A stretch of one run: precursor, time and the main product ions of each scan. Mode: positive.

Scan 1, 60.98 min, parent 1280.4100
* x=489.154 y=999
* x=355.063 y=930
* x=1221.222 y=705
* x=977.429 y=675
* x=1263.120 y=664
* x=1222.745 y=632
* x=742.135 y=574
* x=503.300 y=557
* x=1216.250 y=530
* x=415.118 y=459
* x=763.804 y=410
* x=1124.819 y=403
* x=486.323 y=392
* x=916.901 y=384

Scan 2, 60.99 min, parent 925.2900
* x=785.733 y=999
* x=907.292 y=805
* x=908.075 y=320
* x=865.785 y=285
* x=373.141 y=274
* x=431.138 y=173
* x=784.793 y=169
* x=340.997 y=141
* x=807.206 y=135
* x=372.056 y=133
* x=447.080 y=123
* x=505.235 y=115
* x=371.183 y=96
* x=786.919 y=95

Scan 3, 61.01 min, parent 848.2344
* x=237.056 y=999
* x=371.074 y=146
* x=445.125 y=144
* x=355.073 y=135
* x=311.082 y=126
* x=429.103 y=99
* x=207.042 y=95
* x=459.150 y=61
* x=341.011 y=59
* x=385.093 y=56
* x=533.149 y=48
* x=788.540 y=35
* x=266.979 y=34
* x=707.635 y=31

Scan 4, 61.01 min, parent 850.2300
* x=237.079 y=999
* x=238.080 y=264
* x=239.076 y=237
* x=311.098 y=46
* x=184.073 y=30
* x=355.069 y=27
* x=223.063 y=25

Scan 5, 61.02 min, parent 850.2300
* x=237.031 y=999
* x=238.007 y=369
* x=239.051 y=345
* x=311.136 y=129
* x=355.084 y=110
* x=371.104 y=105
* x=445.146 y=90
* x=313.065 y=89
* x=357.032 y=88
* x=447.099 y=87
* x=373.080 y=87
* x=207.005 y=87
* x=431.138 y=81
* x=429.141 y=76

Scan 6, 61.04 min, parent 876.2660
* x=184.073 y=999
* x=237.079 y=305
* x=146.982 y=117
* x=417.343 y=89
* x=799.477 y=79
* x=565.209 y=74
* x=639.114 y=74
* x=582.135 y=69
* x=303.063 y=68
* x=314.036 y=62
* x=314.017 y=54

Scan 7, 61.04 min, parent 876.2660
* x=734.678 y=999
* x=735.695 y=308
* x=816.535 y=274
* x=858.579 y=226
* x=857.659 y=222
* x=817.594 y=195
* x=815.558 y=175
* x=756.675 y=88
* x=591.436 y=88
* x=237.066 y=68
* x=757.693 y=67
* x=799.586 y=64
* x=733.617 y=64
* x=690.819 y=61

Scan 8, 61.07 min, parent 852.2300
* x=237.079 y=999
* x=239.076 y=564
* x=238.080 y=395
* x=240.078 y=115
* x=184.073 y=90
* x=313.096 y=47
* x=311.099 y=45
* x=163.061 y=26
* x=241.071 y=25
* x=357.067 y=24
* x=223.063 y=21

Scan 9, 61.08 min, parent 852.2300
* x=237.029 y=999
* x=239.008 y=625
* x=238.010 y=499
* x=240.007 y=163
* x=313.051 y=120
* x=431.110 y=103
* x=447.133 y=103
* x=311.107 y=90
* x=373.118 y=88
* x=356.974 y=85
* x=372.131 y=84
* x=312.070 y=80
* x=793.621 y=79
* x=209.065 y=76

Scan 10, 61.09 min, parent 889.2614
* x=829.672 y=999
* x=871.652 y=414
* x=807.714 y=328
* x=801.620 y=322
* x=870.890 y=292
* x=704.640 y=291
* x=828.679 y=254
* x=703.652 y=252
* x=830.628 y=249
* x=804.723 y=248
* x=802.705 y=243
* x=825.897 y=233
* x=843.865 y=217
* x=184.089 y=165

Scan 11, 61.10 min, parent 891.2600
* x=183.996 y=999
* x=833.683 y=415
* x=809.775 y=196
* x=831.687 y=187
* x=706.703 y=171
* x=803.646 y=162
* x=873.865 y=155
* x=872.874 y=153
* x=827.898 y=148
* x=832.616 y=98
* x=804.690 y=93
* x=184.950 y=91
* x=855.815 y=81
* x=705.847 y=80

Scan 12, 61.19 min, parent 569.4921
* x=569.491 y=999
* x=551.501 y=627
* x=267.151 y=462
* x=524.451 y=272
* x=285.224 y=263
* x=215.126 y=259
* x=506.517 y=224
* x=513.474 y=221
* x=552.516 y=200
* x=509.355 y=110
* x=511.207 y=109
* x=481.381 y=83
* x=325.222 y=79
* x=281.161 y=76

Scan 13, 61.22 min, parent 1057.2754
* x=371.157 y=999
* x=340.984 y=895
* x=356.101 y=865
* x=447.155 y=799
* x=355.053 y=638
* x=372.045 y=625
* x=429.159 y=485
* x=357.041 y=479
* x=342.061 y=460
* x=280.986 y=442
* x=343.059 y=430
* x=445.296 y=406
* x=430.112 y=394
* x=446.147 y=368

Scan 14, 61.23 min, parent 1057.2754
* x=429.109 y=999
* x=355.031 y=935
* x=445.115 y=899
* x=371.173 y=813
* x=372.174 y=610
* x=446.080 y=607
* x=430.080 y=573
* x=356.096 y=559
* x=280.980 y=553
* x=341.063 y=523
* x=266.998 y=468
* x=520.197 y=313
* x=1039.480 y=298
* x=342.058 y=224

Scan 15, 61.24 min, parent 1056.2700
* x=355.032 y=999
* x=371.025 y=769
* x=445.069 y=679
* x=429.042 y=577
* x=340.960 y=381
* x=280.961 y=326
* x=266.969 y=226
* x=519.123 y=186
* x=324.982 y=140
* x=503.159 y=127
* x=250.873 y=94
* x=1037.932 y=57
* x=356.023 y=49
* x=326.973 y=49

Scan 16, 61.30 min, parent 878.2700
* x=237.079 y=999
* x=184.074 y=439
* x=260.112 y=83
* x=639.644 y=79
* x=410.302 y=77
* x=176.800 y=76
* x=561.191 y=73
* x=104.893 y=73
* x=378.690 y=72
* x=854.467 y=71
* x=876.492 y=70
* x=140.098 y=70
* x=558.444 y=68
* x=643.796 y=67

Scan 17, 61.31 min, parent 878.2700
* x=829.310 y=999
* x=237.114 y=160
* x=859.833 y=116
* x=736.797 y=109
* x=860.716 y=103
* x=819.258 y=93
* x=791.424 y=73
* x=607.080 y=67
* x=311.194 y=61
* x=815.839 y=60
* x=594.195 y=57
* x=693.690 y=54
* x=861.863 y=51
* x=801.447 y=50

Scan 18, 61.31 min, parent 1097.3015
* x=1054.207 y=999
* x=1038.911 y=937
* x=1081.002 y=857
* x=891.495 y=815
* x=1037.880 y=767
* x=810.751 y=692
* x=999.062 y=687
* x=1010.607 y=682
* x=911.900 y=670
* x=835.726 y=632
* x=1062.741 y=577
* x=729.741 y=567
* x=355.103 y=561
* x=597.632 y=531

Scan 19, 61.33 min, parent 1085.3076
* x=1037.259 y=999
* x=355.040 y=578
* x=429.092 y=475
* x=503.099 y=377
* x=1051.363 y=248
* x=281.025 y=166
* x=445.100 y=145
* x=340.989 y=145
* x=1036.244 y=139
* x=371.118 y=137
* x=266.972 y=122
* x=1068.168 y=107
* x=577.102 y=80
* x=1069.116 y=71

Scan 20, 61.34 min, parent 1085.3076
* x=1067.057 y=999
* x=1067.866 y=722
* x=372.067 y=558
* x=355.104 y=550
* x=1025.018 y=462
* x=370.957 y=444
* x=356.117 y=410
* x=747.593 y=353
* x=445.179 y=344
* x=429.207 y=334
* x=1026.932 y=319
* x=713.203 y=305
* x=1000.602 y=299
* x=459.315 y=276

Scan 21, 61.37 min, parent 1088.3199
* x=1039.311 y=999
* x=1053.335 y=464
* x=355.141 y=284
* x=430.135 y=227
* x=1038.579 y=198
* x=429.040 y=196
* x=357.047 y=188
* x=280.968 y=171
* x=503.110 y=169
* x=356.049 y=169
* x=431.162 y=155
* x=505.136 y=140
* x=504.143 y=108
* x=1037.699 y=56

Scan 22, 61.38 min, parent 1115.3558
* x=355.046 y=999
* x=1039.185 y=752
* x=430.063 y=490
* x=503.102 y=449
* x=357.035 y=435
* x=356.042 y=427
* x=281.112 y=386
* x=504.127 y=376
* x=505.168 y=375
* x=1053.196 y=361
* x=429.048 y=341
* x=431.046 y=322
* x=341.061 y=226
* x=1038.033 y=201

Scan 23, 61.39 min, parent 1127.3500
* x=788.297 y=999
* x=1067.026 y=659
* x=842.717 y=608
* x=473.172 y=580
* x=803.556 y=580
* x=860.248 y=551
* x=1026.912 y=503
* x=551.043 y=502
* x=1085.911 y=501
* x=1013.586 y=490
* x=1069.251 y=475
* x=415.044 y=463
* x=838.806 y=440
* x=654.712 y=427

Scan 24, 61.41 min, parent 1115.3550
* x=355.042 y=999
* x=281.029 y=439
* x=1038.217 y=438
* x=429.205 y=387
* x=356.058 y=342
* x=430.101 y=317
* x=503.128 y=288
* x=504.160 y=277
* x=1052.357 y=229
* x=445.218 y=224
* x=341.079 y=224
* x=371.109 y=197
* x=342.035 y=181
* x=267.013 y=170

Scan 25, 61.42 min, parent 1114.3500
* x=355.026 y=999
* x=429.049 y=752
* x=503.128 y=579
* x=1037.273 y=519
* x=280.975 y=354
* x=1051.195 y=271
* x=340.994 y=270
* x=577.173 y=246
* x=445.148 y=174
* x=266.997 y=170
* x=371.119 y=130
* x=519.247 y=66
* x=369.081 y=61
* x=1096.320 y=56

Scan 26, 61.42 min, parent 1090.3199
* x=1041.365 y=999
* x=1040.758 y=318
* x=1055.260 y=268
* x=357.138 y=232
* x=355.064 y=201
* x=505.264 y=179
* x=356.262 y=132
* x=430.201 y=130
* x=429.177 y=129
* x=431.252 y=127
* x=1039.624 y=115
* x=358.060 y=101
* x=359.034 y=98
* x=282.099 y=82

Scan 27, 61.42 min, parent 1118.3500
* x=1041.290 y=999
* x=357.014 y=793
* x=355.138 y=720
* x=505.088 y=468
* x=1055.399 y=457
* x=429.171 y=417
* x=430.249 y=320
* x=356.136 y=317
* x=281.113 y=312
* x=431.154 y=306
* x=341.185 y=268
* x=503.131 y=256
* x=447.188 y=226
* x=1054.782 y=194

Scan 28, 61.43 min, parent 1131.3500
* x=1083.977 y=999
* x=1056.862 y=636
* x=522.310 y=515
* x=714.225 y=458
* x=788.244 y=436
* x=685.513 y=430
* x=341.029 y=402
* x=812.054 y=383
* x=281.181 y=345
* x=782.343 y=299
* x=1050.107 y=296
* x=966.062 y=291
* x=355.038 y=288
* x=1087.445 y=253

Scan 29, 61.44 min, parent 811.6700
* x=751.594 y=999
* x=752.591 y=994
* x=184.055 y=822
* x=628.619 y=139
* x=793.739 y=137
* x=627.609 y=117
* x=750.620 y=32
* x=753.597 y=23

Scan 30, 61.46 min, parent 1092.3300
* x=1043.346 y=999

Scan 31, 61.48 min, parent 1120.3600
* x=357.026 y=999
* x=1043.324 y=980
* x=431.072 y=732
* x=358.079 y=668
* x=633.651 y=612
* x=1057.410 y=505
* x=505.185 y=491
* x=359.052 y=462
* x=355.132 y=456
* x=507.157 y=447
* x=283.090 y=446
* x=356.064 y=442
* x=1042.459 y=422
* x=615.616 y=408

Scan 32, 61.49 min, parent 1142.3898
* x=1126.217 y=999
* x=1125.224 y=617
* x=836.891 y=588
* x=1058.855 y=483
* x=1099.149 y=428
* x=1097.182 y=419
* x=1098.445 y=392
* x=835.808 y=361
* x=1040.769 y=342
* x=837.720 y=329
* x=876.249 y=321
* x=997.929 y=309
* x=714.015 y=295
* x=1062.052 y=293

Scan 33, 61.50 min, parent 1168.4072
* x=1152.004 y=999
* x=1151.312 y=457
* x=835.869 y=338
* x=1110.329 y=242
* x=1132.999 y=217
* x=1152.983 y=213
* x=805.652 y=180
* x=912.019 y=171
* x=871.692 y=150
* x=813.698 y=150
* x=1125.174 y=140
* x=1139.521 y=138
* x=560.418 y=135
* x=821.767 y=129

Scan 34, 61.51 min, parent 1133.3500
* x=1115.103 y=999
* x=646.701 y=646
* x=803.832 y=618
* x=971.055 y=614
* x=1073.662 y=455
* x=1097.283 y=403
* x=1098.337 y=374
* x=1087.036 y=360
* x=782.417 y=301
* x=1069.910 y=283
* x=1051.541 y=280
* x=1089.799 y=273
* x=835.573 y=271
* x=594.395 y=251

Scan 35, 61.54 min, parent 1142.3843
* x=835.878 y=999
* x=836.988 y=898
* x=1124.290 y=858
* x=1125.023 y=580
* x=1083.083 y=505
* x=1060.679 y=412
* x=967.955 y=324
* x=845.237 y=307
* x=1112.130 y=306
* x=1082.130 y=296
* x=859.707 y=283
* x=769.700 y=280
* x=565.178 y=277
* x=651.548 y=256

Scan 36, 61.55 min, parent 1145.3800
* x=835.930 y=999
* x=797.591 y=976
* x=399.781 y=862
* x=980.114 y=799
* x=662.687 y=766
* x=475.992 y=669
* x=952.368 y=643
* x=565.056 y=581
* x=1115.651 y=561
* x=836.981 y=522
* x=985.596 y=508
* x=1110.214 y=507
* x=539.440 y=497
* x=903.572 y=476

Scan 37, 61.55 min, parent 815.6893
* x=184.073 y=999
* x=185.077 y=270
* x=186.078 y=147
* x=125.000 y=39

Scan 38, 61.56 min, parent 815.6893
* x=184.048 y=999
* x=185.011 y=342
* x=798.758 y=218
* x=186.007 y=198
* x=773.556 y=78
* x=757.507 y=58
* x=797.792 y=54
* x=756.575 y=34
* x=675.654 y=31
* x=186.962 y=20

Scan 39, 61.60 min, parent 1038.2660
* x=835.747 y=999
* x=1021.104 y=458
* x=1022.018 y=449
* x=757.212 y=326
* x=982.254 y=274
* x=979.544 y=263
* x=929.624 y=208
* x=506.150 y=192
* x=878.842 y=156
* x=799.812 y=146
* x=776.825 y=138
* x=832.334 y=136
* x=554.569 y=136
* x=781.812 y=136

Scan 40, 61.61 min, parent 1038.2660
* x=1019.972 y=999
* x=1020.774 y=959
* x=563.119 y=561
* x=699.512 y=521
* x=728.861 y=455
* x=698.339 y=448
* x=579.614 y=435
* x=978.701 y=406
* x=460.315 y=379
* x=774.457 y=348
* x=813.908 y=345
* x=697.555 y=327
* x=781.646 y=324
* x=992.151 y=322

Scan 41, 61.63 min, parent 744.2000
* x=184.073 y=999
* x=299.062 y=885
* x=281.051 y=722
* x=415.037 y=595
* x=359.029 y=577
* x=355.070 y=484
* x=149.045 y=421
* x=341.018 y=404
* x=221.084 y=331
* x=429.089 y=294
* x=367.321 y=223
* x=225.043 y=213
* x=239.095 y=146
* x=603.534 y=127

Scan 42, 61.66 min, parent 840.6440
* x=655.605 y=999
* x=184.044 y=895
* x=780.669 y=203
* x=781.639 y=67
* x=779.701 y=53
* x=782.699 y=36
* x=185.034 y=34
* x=793.628 y=32
* x=810.541 y=32
* x=822.805 y=27
* x=656.684 y=24
* x=811.386 y=23
* x=831.935 y=20

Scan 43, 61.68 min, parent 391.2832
* x=148.952 y=999
* x=279.081 y=963
* x=113.076 y=367
* x=261.009 y=260
* x=166.998 y=210
* x=71.106 y=113
* x=373.295 y=104
* x=346.296 y=27
* x=233.148 y=24
* x=374.255 y=22
* x=293.281 y=21

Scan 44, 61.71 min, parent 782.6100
* x=641.609 y=999
* x=392.309 y=695
* x=723.543 y=302
* x=391.337 y=257
* x=764.626 y=187
* x=420.315 y=173
* x=601.641 y=102
* x=393.312 y=99
* x=364.257 y=97
* x=184.006 y=95
* x=390.319 y=95
* x=421.310 y=72
* x=722.570 y=53
* x=419.347 y=48

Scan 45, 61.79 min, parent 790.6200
* x=184.020 y=999
* x=605.591 y=959
* x=185.019 y=307
* x=237.078 y=225
* x=186.017 y=158
* x=649.556 y=117
* x=772.622 y=108
* x=238.147 y=82
* x=747.547 y=76
* x=239.000 y=72
* x=311.173 y=33
* x=373.087 y=25
* x=354.960 y=22
* x=604.722 y=21

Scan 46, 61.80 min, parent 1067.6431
* x=899.457 y=999
* x=955.519 y=920
* x=843.394 y=892
* x=787.330 y=186
* x=1011.581 y=147

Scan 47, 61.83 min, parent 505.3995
* x=487.460 y=999
* x=283.021 y=623
* x=460.279 y=450
* x=281.086 y=314
* x=282.006 y=190
* x=488.321 y=166
* x=447.242 y=165
* x=417.080 y=164
* x=221.031 y=106
* x=489.208 y=100
* x=223.069 y=99
* x=459.421 y=87
* x=445.403 y=85
* x=469.465 y=82

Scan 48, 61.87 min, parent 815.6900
* x=184.017 y=999
* x=797.750 y=229
* x=185.013 y=208
* x=186.038 y=70
* x=796.793 y=68

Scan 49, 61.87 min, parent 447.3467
* x=289.146 y=999
* x=141.063 y=761
* x=307.168 y=317
* x=85.107 y=173
* x=99.083 y=144
* x=148.994 y=61
* x=431.155 y=36

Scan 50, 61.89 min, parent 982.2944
* x=355.050 y=999
* x=371.189 y=891
* x=837.826 y=884
* x=430.138 y=824
* x=965.056 y=759
* x=836.782 y=756
* x=429.082 y=732
* x=445.170 y=713
* x=433.335 y=671
* x=372.168 y=651
* x=356.043 y=622
* x=341.056 y=604
* x=446.056 y=581
* x=281.057 y=377

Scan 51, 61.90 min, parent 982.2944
* x=355.107 y=999
* x=836.715 y=970
* x=835.716 y=866
* x=371.094 y=796
* x=429.130 y=692
* x=445.142 y=619
* x=340.964 y=598
* x=281.023 y=484
* x=965.078 y=350
* x=963.979 y=288
* x=267.030 y=251
* x=922.416 y=213
* x=503.224 y=210
* x=519.213 y=205

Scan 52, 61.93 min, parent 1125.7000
* x=1067.758 y=999
* x=1107.947 y=750
* x=979.852 y=164
* x=1011.187 y=164
* x=712.196 y=136
* x=1107.138 y=135
* x=1065.783 y=127
* x=489.146 y=127
* x=836.827 y=113
* x=788.342 y=104
* x=1080.816 y=104
* x=1062.753 y=98
* x=1036.825 y=97
* x=688.851 y=96

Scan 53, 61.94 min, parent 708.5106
* x=551.328 y=999
* x=495.266 y=731
* x=607.391 y=520
* x=184.073 y=199
* x=663.453 y=93
* x=439.203 y=54
* x=185.077 y=50
* x=186.078 y=25

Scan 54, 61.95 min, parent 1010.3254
* x=433.232 y=999
* x=434.236 y=231
* x=415.225 y=110
* x=577.512 y=77
* x=313.274 y=77
* x=309.034 y=71
* x=184.075 y=65
* x=198.778 y=61
* x=1006.777 y=61
* x=552.617 y=60
* x=403.143 y=58
* x=954.764 y=57
* x=812.834 y=56
* x=841.115 y=55

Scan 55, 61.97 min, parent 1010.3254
* x=433.192 y=999
* x=992.129 y=312
* x=434.194 y=213
* x=993.018 y=106
* x=415.273 y=73
* x=461.287 y=71
* x=870.717 y=65
* x=313.270 y=62
* x=459.152 y=61
* x=697.582 y=56
* x=445.119 y=52
* x=355.078 y=48
* x=341.000 y=47
* x=950.534 y=46

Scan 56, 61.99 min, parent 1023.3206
* x=1005.167 y=999
* x=835.739 y=502
* x=1005.977 y=459
* x=840.664 y=264
* x=836.855 y=248
* x=416.317 y=182
* x=698.378 y=176
* x=993.016 y=164
* x=819.441 y=148
* x=902.540 y=139
* x=729.557 y=122
* x=935.738 y=120
* x=960.213 y=111
* x=355.151 y=103

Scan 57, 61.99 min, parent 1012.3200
* x=844.396 y=999
* x=900.458 y=763
* x=956.523 y=385
* x=788.331 y=266
* x=843.399 y=238
* x=787.332 y=116
* x=899.460 y=86
* x=347.063 y=74
* x=848.103 y=68
* x=400.808 y=66
* x=128.887 y=63
* x=350.003 y=61
* x=623.043 y=60
* x=323.284 y=57

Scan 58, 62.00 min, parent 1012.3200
* x=956.589 y=999
* x=955.567 y=133
* x=900.602 y=110
* x=963.186 y=36
* x=731.562 y=31
* x=957.560 y=30

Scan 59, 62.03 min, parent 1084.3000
* x=371.046 y=999
* x=355.037 y=972
* x=445.078 y=780
* x=340.988 y=588
* x=429.181 y=485
* x=281.017 y=416
* x=1065.958 y=312
* x=519.040 y=277
* x=267.031 y=273
* x=325.016 y=189
* x=599.678 y=158
* x=1066.985 y=157
* x=503.160 y=157
* x=415.129 y=146

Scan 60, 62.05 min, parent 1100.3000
* x=1082.013 y=999
* x=1082.938 y=963
* x=355.190 y=645
* x=1040.199 y=532
* x=651.260 y=442
* x=836.864 y=372
* x=770.761 y=343
* x=816.844 y=320
* x=995.670 y=317
* x=563.050 y=302
* x=429.094 y=286
* x=473.279 y=284
* x=252.928 y=280
* x=775.670 y=279

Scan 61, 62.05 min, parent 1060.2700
* x=371.081 y=999
* x=447.126 y=991
* x=373.067 y=977
* x=357.032 y=947
* x=355.030 y=888
* x=431.109 y=722
* x=446.115 y=665
* x=372.074 y=645
* x=281.078 y=545
* x=448.141 y=507
* x=445.122 y=499
* x=356.059 y=486
* x=343.076 y=476
* x=267.029 y=473

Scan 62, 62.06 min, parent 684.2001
* x=359.029 y=999
* x=341.018 y=703
* x=149.045 y=655
* x=225.043 y=596
* x=221.084 y=557
* x=285.010 y=455
* x=299.062 y=303
* x=239.095 y=274
* x=355.070 y=270
* x=281.051 y=249
* x=400.985 y=142
* x=167.055 y=135
* x=324.987 y=113
* x=418.996 y=80

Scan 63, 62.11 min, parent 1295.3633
* x=1261.385 y=999
* x=1259.391 y=208
* x=1279.308 y=190
* x=1014.808 y=168
* x=1245.148 y=149
* x=372.100 y=118
* x=355.153 y=104
* x=1264.334 y=76
* x=1023.636 y=71
* x=890.231 y=68
* x=577.169 y=60
* x=660.305 y=60
* x=403.125 y=59
* x=342.183 y=56

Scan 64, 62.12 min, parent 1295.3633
* x=1260.346 y=999
* x=1259.667 y=294
* x=402.032 y=120
* x=280.863 y=112
* x=518.668 y=98
* x=328.025 y=94
* x=890.225 y=92
* x=1022.488 y=70
* x=341.099 y=66
* x=356.112 y=65
* x=935.707 y=57
* x=503.282 y=57
* x=1007.137 y=54
* x=428.892 y=37

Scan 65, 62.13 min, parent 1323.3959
* x=1261.269 y=999
* x=429.166 y=668
* x=431.121 y=544
* x=355.130 y=519
* x=371.007 y=315
* x=281.212 y=273
* x=356.232 y=267
* x=505.211 y=248
* x=357.063 y=246
* x=342.232 y=176
* x=341.074 y=172
* x=742.132 y=164
* x=1259.275 y=150
* x=325.114 y=140

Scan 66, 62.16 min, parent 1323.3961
* x=1260.308 y=999
* x=429.075 y=907
* x=355.072 y=716
* x=430.139 y=490
* x=341.049 y=405
* x=445.169 y=346
* x=504.124 y=339
* x=356.055 y=312
* x=503.191 y=273
* x=281.062 y=226
* x=325.020 y=203
* x=1259.601 y=188
* x=370.307 y=147
* x=415.049 y=123

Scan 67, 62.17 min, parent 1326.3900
* x=1263.265 y=999
* x=355.081 y=519
* x=430.060 y=354
* x=355.995 y=289
* x=341.999 y=253
* x=431.161 y=232
* x=281.077 y=217
* x=1262.074 y=200
* x=506.064 y=177
* x=429.044 y=139
* x=446.085 y=118
* x=447.011 y=98
* x=578.417 y=89
* x=505.138 y=89

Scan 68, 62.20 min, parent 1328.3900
* x=1265.371 y=999
* x=355.099 y=429
* x=356.106 y=377
* x=505.200 y=306
* x=357.203 y=285
* x=359.033 y=269
* x=358.060 y=234
* x=283.080 y=223
* x=641.461 y=209
* x=506.114 y=196
* x=655.112 y=184
* x=504.127 y=182
* x=429.051 y=179
* x=1292.572 y=171

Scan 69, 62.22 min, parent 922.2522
* x=237.022 y=999
* x=355.133 y=134
* x=429.056 y=130
* x=311.065 y=129
* x=206.989 y=101
* x=371.133 y=95
* x=445.131 y=90
* x=385.178 y=86
* x=459.139 y=75
* x=607.260 y=71
* x=280.965 y=67
* x=533.211 y=55
* x=267.012 y=46
* x=904.539 y=44

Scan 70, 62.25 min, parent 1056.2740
* x=355.011 y=999
* x=371.027 y=960
* x=445.072 y=839
* x=372.083 y=569
* x=446.115 y=496
* x=340.968 y=461
* x=356.083 y=420
* x=281.059 y=418
* x=429.046 y=379
* x=430.118 y=348
* x=267.008 y=343
* x=519.175 y=211
* x=520.077 y=188
* x=325.013 y=135

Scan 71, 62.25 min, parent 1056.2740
* x=355.055 y=999
* x=371.093 y=983
* x=445.086 y=850
* x=429.163 y=543
* x=341.079 y=519
* x=281.089 y=374
* x=267.027 y=276
* x=519.112 y=215
* x=325.010 y=158
* x=250.982 y=134
* x=503.217 y=121
* x=248.988 y=68
* x=297.144 y=51
* x=327.014 y=51

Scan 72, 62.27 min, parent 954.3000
* x=237.079 y=999
* x=238.080 y=240
* x=239.076 y=165
* x=223.064 y=68
* x=311.098 y=45
* x=163.061 y=41
* x=549.772 y=36
* x=545.959 y=30
* x=591.175 y=27
* x=517.547 y=27
* x=488.551 y=26
* x=637.413 y=24
* x=711.922 y=24
* x=435.893 y=23

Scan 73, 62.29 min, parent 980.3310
* x=903.278 y=999
* x=355.195 y=439
* x=961.979 y=369
* x=429.217 y=272
* x=921.427 y=234
* x=281.095 y=219
* x=835.845 y=212
* x=962.759 y=208
* x=503.249 y=167
* x=902.439 y=162
* x=237.102 y=141
* x=822.592 y=105
* x=341.068 y=100
* x=755.351 y=95

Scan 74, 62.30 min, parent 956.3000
* x=237.079 y=999
* x=239.076 y=552
* x=238.079 y=457
* x=900.456 y=409
* x=899.454 y=104
* x=240.078 y=99
* x=276.974 y=77
* x=244.970 y=73
* x=107.006 y=72
* x=144.931 y=71
* x=458.672 y=66
* x=219.061 y=64
* x=819.868 y=63
* x=173.129 y=63

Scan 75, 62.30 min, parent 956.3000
* x=907.247 y=999
* x=906.426 y=134
* x=237.004 y=56
* x=900.546 y=46
* x=238.016 y=39
* x=899.485 y=36
* x=238.999 y=35
* x=684.252 y=24
* x=685.252 y=21
* x=683.270 y=20

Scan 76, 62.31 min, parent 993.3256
* x=975.793 y=999
* x=935.716 y=678
* x=975.022 y=644
* x=811.858 y=409
* x=810.986 y=392
* x=744.323 y=310
* x=869.787 y=308
* x=615.578 y=271
* x=631.532 y=261
* x=917.720 y=253
* x=933.727 y=253
* x=853.646 y=242
* x=653.979 y=233
* x=976.922 y=215

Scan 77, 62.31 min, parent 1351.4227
* x=1334.260 y=999
* x=430.215 y=640
* x=1095.611 y=557
* x=1293.195 y=536
* x=1273.426 y=511
* x=1243.000 y=476
* x=1291.795 y=473
* x=751.324 y=452
* x=1294.243 y=384
* x=922.328 y=374
* x=738.330 y=373
* x=996.772 y=333
* x=1310.756 y=333
* x=1130.264 y=319

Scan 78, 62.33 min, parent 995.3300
* x=977.069 y=999
* x=389.225 y=642
* x=809.689 y=458
* x=936.658 y=431
* x=977.817 y=343
* x=871.444 y=280
* x=683.589 y=262
* x=833.819 y=256
* x=559.767 y=239
* x=785.891 y=233
* x=535.349 y=233
* x=384.335 y=228
* x=873.114 y=219
* x=582.125 y=214

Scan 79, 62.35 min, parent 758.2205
* x=299.062 y=999
* x=281.051 y=772
* x=359.029 y=712
* x=149.045 y=700
* x=184.073 y=626
* x=341.018 y=505
* x=415.037 y=471
* x=221.084 y=413
* x=355.070 y=379
* x=225.043 y=331
* x=344.976 y=238
* x=239.095 y=209
* x=285.010 y=182
* x=167.055 y=154

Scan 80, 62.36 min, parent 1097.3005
* x=835.769 y=999
* x=522.316 y=942
* x=836.597 y=920
* x=1079.920 y=732
* x=956.891 y=641
* x=1080.983 y=634
* x=281.353 y=560
* x=1039.025 y=511
* x=785.064 y=506
* x=447.012 y=492
* x=1039.831 y=488
* x=771.560 y=440
* x=1035.897 y=423
* x=931.217 y=414

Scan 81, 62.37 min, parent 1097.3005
* x=1079.097 y=999
* x=835.814 y=571
* x=1080.103 y=384
* x=1060.024 y=345
* x=911.401 y=324
* x=1036.528 y=270
* x=935.720 y=261
* x=1006.968 y=233
* x=926.917 y=225
* x=817.816 y=196
* x=980.980 y=195
* x=1080.852 y=186
* x=1037.988 y=179
* x=837.713 y=175

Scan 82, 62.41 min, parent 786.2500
* x=184.031 y=999
* x=726.567 y=514
* x=503.113 y=143
* x=727.569 y=133
* x=644.654 y=131
* x=768.888 y=103
* x=767.775 y=100
* x=429.209 y=74
* x=667.321 y=68
* x=725.609 y=63
* x=281.038 y=55
* x=645.694 y=53
* x=602.617 y=52
* x=666.628 y=38

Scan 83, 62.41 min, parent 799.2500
* x=184.049 y=999
* x=739.576 y=216
* x=781.799 y=205
* x=657.668 y=165
* x=658.701 y=130
* x=740.682 y=115
* x=755.606 y=83
* x=756.566 y=39
* x=780.874 y=36
* x=184.828 y=30

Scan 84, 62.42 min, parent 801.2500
* x=183.991 y=999
* x=659.622 y=887
* x=660.627 y=592
* x=782.693 y=223
* x=185.047 y=113
* x=757.576 y=107
* x=741.479 y=106
* x=677.581 y=94
* x=783.680 y=80
* x=676.626 y=63
* x=742.588 y=63
* x=638.775 y=57
* x=480.121 y=40
* x=758.981 y=25

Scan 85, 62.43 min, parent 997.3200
* x=835.765 y=999
* x=813.718 y=107
* x=389.410 y=84
* x=489.078 y=65
* x=978.567 y=64
* x=608.226 y=63
* x=810.724 y=60
* x=776.572 y=49
* x=371.153 y=42
* x=752.598 y=41
* x=354.967 y=36
* x=503.204 y=34
* x=937.832 y=33
* x=372.224 y=32

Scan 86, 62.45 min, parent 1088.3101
* x=1070.125 y=999
* x=281.039 y=922
* x=356.997 y=872
* x=1039.031 y=860
* x=431.002 y=767
* x=354.913 y=700
* x=373.163 y=670
* x=268.944 y=608
* x=356.102 y=518
* x=371.987 y=515
* x=901.544 y=486
* x=809.751 y=475
* x=1065.463 y=451
* x=522.210 y=418

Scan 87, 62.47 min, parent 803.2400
* x=184.003 y=999
* x=759.564 y=603
* x=760.520 y=295
* x=661.703 y=159
* x=679.664 y=123
* x=355.059 y=98
* x=784.908 y=90
* x=356.119 y=86
* x=371.101 y=80
* x=185.057 y=79
* x=785.789 y=77
* x=372.161 y=68
* x=662.590 y=64
* x=744.715 y=62

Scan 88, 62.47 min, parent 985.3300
* x=908.449 y=999
* x=967.110 y=725
* x=829.220 y=478
* x=883.059 y=374
* x=694.106 y=349
* x=431.096 y=334
* x=935.717 y=323
* x=239.138 y=317
* x=373.057 y=290
* x=925.291 y=273
* x=927.484 y=268
* x=953.974 y=261
* x=599.431 y=260
* x=946.968 y=254

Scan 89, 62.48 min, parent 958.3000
* x=909.247 y=999
* x=901.420 y=219
* x=908.294 y=140
* x=902.520 y=124
* x=239.003 y=49
* x=237.100 y=34
* x=238.105 y=26
* x=240.097 y=21
* x=687.354 y=20

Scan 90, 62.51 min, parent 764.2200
* x=184.073 y=999
* x=185.077 y=144
* x=301.059 y=121
* x=283.048 y=103
* x=149.045 y=93
* x=361.026 y=89
* x=419.033 y=74
* x=151.042 y=69
* x=357.068 y=68
* x=300.062 y=68
* x=303.057 y=63
* x=359.065 y=57
* x=363.024 y=57
* x=302.060 y=56

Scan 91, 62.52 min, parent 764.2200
* x=507.158 y=999
* x=184.025 y=994
* x=283.041 y=965
* x=509.215 y=683
* x=433.090 y=538
* x=508.161 y=524
* x=284.061 y=482
* x=506.112 y=453
* x=282.049 y=414
* x=285.042 y=411
* x=281.048 y=344
* x=505.209 y=329
* x=432.223 y=292
* x=431.049 y=270

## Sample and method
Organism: Mus musculus
Instrument: LTQ Orbitrap Velos
Sample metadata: material: lung; method: lipidomics LC-MS/MS positive mode, LTQ Orbitrap Velos; time: 7 days
Study: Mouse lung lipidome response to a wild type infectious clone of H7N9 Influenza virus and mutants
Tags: omics, lipidomics, H7N9
